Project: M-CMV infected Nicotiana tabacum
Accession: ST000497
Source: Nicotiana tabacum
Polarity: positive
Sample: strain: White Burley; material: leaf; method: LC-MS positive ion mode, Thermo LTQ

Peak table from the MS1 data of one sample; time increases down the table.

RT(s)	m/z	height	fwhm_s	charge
36	788.1	2.2e4	2	-
36	538.8	1.7e4	8	-
36	627.4	1.7e4	5	-
36	720.8	1.4e4	7	-
36	870.3	1.3e4	3	-
36	566.8	1.2e4	8	-
36	995.7	1.2e4	3	-
36	331.0	1.1e4	4	-
36	708.8	1.1e4	9	-
36	918.9	1.0e4	3	-
36	300.7	4.1e4	3	-
36	302.7	1.3e4	3	-
36	453.9	1.1e4	7	-
36	715.9	8.7e3	4	-
37	496.9	3.1e4	2	-
37	664.8	3.1e4	2	-
37	666.9	2.1e4	3	-
37	581.0	2.1e4	3	-
37	316.5	2.0e4	3	-
37	582.8	1.9e4	4	-
37	214.8	1.6e4	2	-
37	810.9	1.6e4	2	-
37	350.9	1.5e4	3	-
37	699.1	1.4e4	6	1
37	954.8	1.3e4	5	-
37	649.1	1.2e4	4	-
37	848.8	1.2e4	4	-
37	636.1	1.1e4	3	-
37	906.5	1.1e4	5	-
37	978.4	1.1e4	5	-
37	783.5	8.8e3	3	-
37	298.8	5.0e4	2	-
37	518.8	3.9e4	2	-
37	323.0	3.8e4	2	-
37	466.8	3.5e4	2	-
37	338.9	3.3e4	3	-
37	383.0	2.9e4	3	-
37	552.9	2.3e4	3	-
37	680.9	2.3e4	4	-
37	520.9	2.2e4	2	-
